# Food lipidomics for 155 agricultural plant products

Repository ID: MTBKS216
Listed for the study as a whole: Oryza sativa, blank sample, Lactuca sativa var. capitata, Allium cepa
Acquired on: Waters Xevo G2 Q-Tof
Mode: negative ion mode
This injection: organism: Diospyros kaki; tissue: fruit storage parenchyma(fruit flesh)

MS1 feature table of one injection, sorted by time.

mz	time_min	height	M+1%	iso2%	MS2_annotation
611.410	3.40	4.9e3	42	42
638.427	3.40	5.7e2	53	-
221.841	3.46	4.9e2	-	-
176.842	3.46	9.3e2	-	-
180.839	3.46	7.6e2	-	-
176.845	3.47	1.1e3	-	-
219.848	3.48	7.4e2	-	-
738.506	3.49	1.0e3	65	-
815.500	3.52	6.3e3	44	17
981.588	3.53	1.6e3	52	32
929.468	3.53	6.5e2	83	-
831.504	3.54	3.0e4	49	16	PI 34:3, C43H77O13P [M-H]-
933.411	3.54	5.2e2	-	-
931.434	3.55	1.6e3	56	-
981.577	3.55	1.3e3	63	38
841.516	3.56	5.7e3	56	19
857.519	3.59	1.4e4	45	12	PI 36:4, C45H79O13P [M-H]-
791.500	3.60	4.5e3	54	15
860.541	3.60	5.0e2	-	-
176.844	3.61	8.4e2	-	-
959.584	3.61	7.3e2	-	-
807.504	3.62	7.2e3	48	16	PI 32:1, C41H77O13P [M-H]-
823.527	3.62	8.2e2	47	-
734.478	3.63	6.3e3	42	13	PE 36:6, C41H70NO8P [M-H]-
818.513	3.65	1.6e3	-	-
743.487	3.65	1.2e3	45	-
822.531	3.65	1.9e3	-	-
817.515	3.65	3.2e3	52	-
766.528	3.67	3.3e3	49	55
844.539	3.67	5.8e2	-	-
730.549	3.67	5.6e3	43	11
793.544	3.67	3.9e3	39	-
828.514	3.67	9.0e2	58	-
776.555	3.67	5.7e3	50	13
890.538	3.68	2.4e3	72	29
836.531	3.69	5.1e2	-	-
833.521	3.71	7.0e3	49	14	PI 34:2, C43H79O13P [M-H]-
846.530	3.71	5.8e2	-	-
799.537	3.72	1.7e3	-	-
720.480	3.72	8.0e2	-	-
